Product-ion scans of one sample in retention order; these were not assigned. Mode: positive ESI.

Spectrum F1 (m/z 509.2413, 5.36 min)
#m/z;Intensität [%]
79.056;11
209.087;10
244.218;10
247.169;14
270.153;10
325.205;17
326.199;10
329.172;21
389.189;12
410.172;11
430.258;15
451.233;21
506.235;13
509.237;100

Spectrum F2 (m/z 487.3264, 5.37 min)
#m/z;Intensität [%]
83.086;7
175.147;9
206.161;7
207.059;8
213.159;6
321.245;7
336.218;7
413.247;15
421.142;15
426.142;15
444.162;9
449.142;7
485.290;7
487.325;100

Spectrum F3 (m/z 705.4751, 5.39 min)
#m/z;Intensität [%]
133.088;9
177.165;6
185.154;5
188.156;5
195.133;5
221.150;10
229.199;11
339.267;7
357.148;7
357.280;100
358.284;23
371.166;5
375.285;8
705.471;6

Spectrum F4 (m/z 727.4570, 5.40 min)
#m/z;Intensität [%]
89.061;8
269.209;7
301.216;7
323.257;15
358.279;8
359.163;8
401.182;8
413.264;25
415.281;100
416.284;49
433.297;27
665.309;10
725.335;18
725.470;9

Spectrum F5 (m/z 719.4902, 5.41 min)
#m/z;Intensität [%]
135.081;8
215.180;7
247.173;10
275.197;9
321.269;8
337.260;8
339.275;8
355.260;17
357.283;100
358.282;31
373.274;15
374.282;8
375.290;11
410.335;10

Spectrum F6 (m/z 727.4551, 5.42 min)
#m/z;Intensität [%]
124.082;7
133.088;7
143.086;6
323.265;10
358.273;7
413.206;6
413.267;38
414.267;23
415.282;100
416.288;15
417.290;8
433.296;28
665.320;10
725.334;17

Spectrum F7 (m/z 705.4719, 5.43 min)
#m/z;Intensität [%]
159.121;7
185.133;6
195.139;6
235.171;8
337.254;8
338.257;7
355.266;42
356.260;11
357.153;8
357.277;100
358.283;45
373.272;35
374.283;9
375.286;7

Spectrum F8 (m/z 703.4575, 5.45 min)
#m/z;Intensität [%]
215.172;11
225.163;25
285.182;11
337.252;19
345.204;12
355.268;49
356.259;16
357.150;24
357.280;100
358.282;36
371.163;15
373.272;38
374.277;13
375.283;10

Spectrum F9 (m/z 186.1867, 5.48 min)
#m/z;Intensität [%]
125.963;11
145.967;11
153.956;6
186.187;100

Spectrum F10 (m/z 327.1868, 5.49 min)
#m/z;Intensität [%]
105.067;54
119.091;58
133.104;79
151.074;54
179.146;60
186.144;54
187.146;46
203.035;63
205.123;50
207.175;100
241.088;50
268.206;54
281.231;58
325.166;75

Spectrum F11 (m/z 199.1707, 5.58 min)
#m/z;Intensität [%]
83.088;5
114.969;6
123.120;6
156.976;5
174.962;7
176.971;16
199.171;100

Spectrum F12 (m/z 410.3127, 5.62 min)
#m/z;Intensität [%]
199.171;100
200.175;14
393.287;14
394.291;5
410.313;3

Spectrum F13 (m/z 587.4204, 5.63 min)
#m/z;Intensität [%]
89.060;4
133.087;7
177.113;3
199.170;100
200.173;14
569.390;20
570.394;7
584.275;2
587.417;14

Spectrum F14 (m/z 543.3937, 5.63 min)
#m/z;Intensität [%]
89.061;5
133.087;4
177.114;2
199.170;100
200.174;12
525.364;16
526.369;5
543.395;8

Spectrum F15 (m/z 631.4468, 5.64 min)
#m/z;Intensität [%]
89.060;5
133.087;4
177.112;2
199.170;100
200.173;9
613.415;12
614.421;3
631.446;15

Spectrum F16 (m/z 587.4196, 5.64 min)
#m/z;Intensität [%]
89.060;5
133.087;6
177.113;3
199.170;100
200.174;11
569.389;22
570.394;6
587.419;17

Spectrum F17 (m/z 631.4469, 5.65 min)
#m/z;Intensität [%]
89.061;4
133.086;8
199.170;100
200.174;12
201.177;2
463.247;2
613.417;11
614.423;4
631.447;15

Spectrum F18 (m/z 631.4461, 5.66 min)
#m/z;Intensität [%]
89.060;6
133.087;8
177.112;2
199.171;100
200.173;12
463.253;2
613.416;11
614.424;3
631.445;14

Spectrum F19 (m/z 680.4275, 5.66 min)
#m/z;Intensität [%]
200.172;2
507.278;5
680.427;100

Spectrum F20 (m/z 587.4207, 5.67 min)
#m/z;Intensität [%]
89.061;4
133.087;6
177.113;2
199.170;100
200.174;13
569.390;14
570.393;4
587.419;10

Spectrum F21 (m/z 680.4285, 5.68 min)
#m/z;Intensität [%]
199.170;2
200.176;1
507.281;4
680.427;100

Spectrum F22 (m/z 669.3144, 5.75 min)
#m/z;Intensität [%]
89.061;12
133.089;16
157.103;9
227.180;40
327.200;22
345.218;11
429.221;12
487.260;11
490.254;9
607.310;20
609.287;27
610.300;11
667.327;65
669.310;100

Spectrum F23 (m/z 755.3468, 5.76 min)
#m/z;Intensität [%]
89.062;13
133.088;11
139.113;12
147.118;10
177.112;12
183.117;13
513.278;12
693.349;20
695.332;23
696.341;12
731.325;16
753.369;96
753.506;24
755.352;100

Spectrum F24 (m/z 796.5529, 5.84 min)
#m/z;Intensität [%]
152.102;8
375.745;7
380.819;6
437.235;8
555.294;7
613.341;7
618.892;6
677.419;8
789.658;7
792.596;19
793.490;11
793.578;12
794.782;6
796.549;100

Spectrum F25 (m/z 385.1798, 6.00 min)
#m/z;Intensität [%]
83.087;8
91.052;8
96.016;10
115.088;9
163.115;11
185.034;8
200.038;8
253.141;8
276.255;14
305.173;9
322.199;12
361.217;10
383.200;13
385.181;100

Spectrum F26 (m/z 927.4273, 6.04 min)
#m/z;Intensität [%]
306.230;10
365.249;10
385.179;8
625.349;9
627.310;12
688.349;11
865.426;11
866.417;10
867.416;18
924.459;8
924.591;8
925.440;100
925.889;8
927.414;77

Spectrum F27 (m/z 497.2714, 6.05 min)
#m/z;Intensität [%]
89.061;15
133.087;12
179.136;12
227.206;13
377.227;19
379.248;10
381.374;9
437.256;19
446.804;9
495.241;12
495.257;12
495.301;15
495.351;9
497.269;100

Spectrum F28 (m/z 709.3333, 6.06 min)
#m/z;Intensität [%]
121.102;8
133.084;21
147.122;12
171.116;10
188.102;10
292.847;9
470.260;12
529.278;17
589.290;11
649.320;30
650.324;11
651.330;8
707.409;14
709.343;100

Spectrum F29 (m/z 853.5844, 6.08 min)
#m/z;Intensität [%]
129.080;5
133.085;8
496.819;4
513.259;4
676.389;4
768.985;4
793.374;6
849.548;6
849.604;5
850.465;5
850.565;8
851.417;7
851.566;4
853.591;100

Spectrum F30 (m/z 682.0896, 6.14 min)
#m/z;Intensität [%]
87.046;25
89.061;100
121.067;27
133.087;75
144.077;28
177.113;45
247.204;31
291.234;33
363.178;19
407.204;31
674.423;31
680.102;47
680.433;54
682.084;86

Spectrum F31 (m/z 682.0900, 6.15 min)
#m/z;Intensität [%]
89.060;68
121.064;25
131.072;18
133.088;96
144.077;23
165.088;18
166.092;30
177.112;55
221.140;41
247.203;26
291.232;20
680.102;39
680.432;55
682.084;100

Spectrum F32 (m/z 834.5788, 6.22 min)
#m/z;Intensität [%]
89.060;11
133.087;11
177.113;8
221.139;3
227.202;100
228.206;14
247.208;3
291.233;2
817.553;3
832.544;4
833.050;5
834.576;44

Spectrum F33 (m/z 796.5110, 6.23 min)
#m/z;Intensität [%]
89.061;3
121.067;1
133.087;4
177.114;3
221.138;1
227.204;3
228.204;2
595.330;2
792.564;3
793.476;21
793.977;15
794.482;9
794.986;3
796.511;100

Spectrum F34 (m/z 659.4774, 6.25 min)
#m/z;Intensität [%]
89.060;6
133.087;9
177.113;4
227.202;100
228.205;15
641.447;10
642.450;3
659.477;15

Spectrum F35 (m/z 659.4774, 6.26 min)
#m/z;Intensität [%]
89.061;7
133.087;8
177.113;4
227.202;100
228.205;15
463.251;2
641.448;10
642.452;4
659.477;18

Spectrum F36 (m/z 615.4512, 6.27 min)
#m/z;Intensität [%]
89.060;5
133.087;6
177.113;3
227.202;100
228.205;17
597.421;13
598.426;4
615.452;14

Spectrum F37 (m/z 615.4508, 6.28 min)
#m/z;Intensität [%]
89.060;6
133.087;6
177.113;3
227.202;100
228.205;15
597.421;17
598.426;6
615.451;19

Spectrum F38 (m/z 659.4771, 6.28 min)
#m/z;Intensität [%]
89.061;5
133.087;8
177.113;3
227.202;100
228.205;17
641.447;12
642.452;4
659.477;21

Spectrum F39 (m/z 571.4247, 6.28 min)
#m/z;Intensität [%]
89.060;4
133.087;5
177.112;3
227.202;100
228.205;15
553.395;15
554.400;4
571.424;9

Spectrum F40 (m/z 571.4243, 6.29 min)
#m/z;Intensität [%]
89.060;4
133.087;4
177.114;2
227.202;100
228.205;15
553.396;12
554.400;4
571.425;8

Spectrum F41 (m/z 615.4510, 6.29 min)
#m/z;Intensität [%]
89.060;5
133.087;6
177.112;2
227.202;100
228.205;16
597.421;12
598.424;4
615.452;12

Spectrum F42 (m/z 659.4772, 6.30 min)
#m/z;Intensität [%]
89.060;6
133.087;6
177.113;2
227.202;100
228.205;16
641.448;9
642.453;4
659.478;15

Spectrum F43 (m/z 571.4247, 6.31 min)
#m/z;Intensität [%]
89.061;3
133.087;4
177.114;2
227.202;100
228.205;16
553.396;14
554.397;5
571.424;9

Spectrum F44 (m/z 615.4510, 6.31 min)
#m/z;Intensität [%]
89.060;6
133.087;6
177.113;3
227.202;100
228.205;16
229.208;2
597.422;13
598.427;4
615.451;13

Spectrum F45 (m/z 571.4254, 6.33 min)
#m/z;Intensität [%]
89.061;5
133.087;4
227.202;100
228.205;16
553.395;13
554.399;5
571.425;8

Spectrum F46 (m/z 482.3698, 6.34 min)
#m/z;Intensität [%]
89.061;3
133.085;2
227.202;100
228.206;15
465.343;16
466.347;3
482.371;7

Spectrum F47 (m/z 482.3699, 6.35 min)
#m/z;Intensität [%]
89.061;2
227.202;100
228.205;14
465.345;15
466.345;3
482.371;8

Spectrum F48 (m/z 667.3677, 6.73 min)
#m/z;Intensität [%]
133.085;13
307.261;12
325.274;18
427.281;9
487.304;22
488.307;9
547.327;12
605.366;16
607.349;18
608.342;10
664.379;9
664.478;9
665.397;43
667.367;100

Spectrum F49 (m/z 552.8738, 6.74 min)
#m/z;Intensität [%]
89.061;18
131.068;8
177.113;8
227.203;100
228.206;21
231.211;7
255.234;75
257.223;7
493.278;9
541.886;7
544.352;10
550.340;15
550.401;11
551.317;24

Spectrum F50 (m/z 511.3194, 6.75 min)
#m/z;Intensität [%]
89.060;13
131.074;6
177.113;11
212.217;4
227.201;29
228.208;15
255.234;88
256.239;8
366.692;5
371.215;6
500.337;13
508.319;5
509.301;12
511.316;100

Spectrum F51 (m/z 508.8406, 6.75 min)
#m/z;Intensität [%]
87.049;6
89.062;9
133.086;9
135.115;6
177.110;6
211.205;5
227.203;30
228.204;8
255.232;100
256.237;16
271.190;5
327.203;5
337.227;8
507.295;18

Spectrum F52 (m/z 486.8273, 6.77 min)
#m/z;Intensität [%]
85.100;3
89.060;8
124.083;4
133.088;6
177.117;6
193.202;3
211.204;5
254.144;5
255.234;100
256.237;22
276.160;5
293.201;4
485.276;10
485.313;14

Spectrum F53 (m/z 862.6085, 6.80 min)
#m/z;Intensität [%]
89.060;6
133.088;8
177.113;5
255.233;100
256.237;12
639.360;3
845.581;2
862.611;40

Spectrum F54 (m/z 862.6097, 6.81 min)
#m/z;Intensität [%]
89.061;8
133.087;10
255.233;100
256.237;19
257.240;3
845.582;4
862.608;56

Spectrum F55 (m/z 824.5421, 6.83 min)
#m/z;Intensität [%]
255.232;3
256.237;3
257.239;1
595.331;3
820.591;2
824.543;100

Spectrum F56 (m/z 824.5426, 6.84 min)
#m/z;Intensität [%]
255.234;3
256.236;3
595.335;2
820.584;2
824.543;100

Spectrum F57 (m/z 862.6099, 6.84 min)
#m/z;Intensität [%]
89.060;6
133.087;13
177.112;3
255.233;100
256.236;20
257.239;2
779.518;2
862.612;45

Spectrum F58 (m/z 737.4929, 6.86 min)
#m/z;Intensität [%]
735.487;100
737.494;11

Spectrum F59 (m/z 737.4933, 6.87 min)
#m/z;Intensität [%]
735.487;100
737.493;10

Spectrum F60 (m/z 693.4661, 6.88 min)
#m/z;Intensität [%]
691.461;100
693.468;10

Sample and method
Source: Homo sapiens
Instrument: maXis
Study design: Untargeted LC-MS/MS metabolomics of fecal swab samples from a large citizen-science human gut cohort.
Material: feces
Clinical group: healthy
Extract: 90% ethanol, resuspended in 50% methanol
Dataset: AmericanGut3K dataset
Keywords: Fecal
Repository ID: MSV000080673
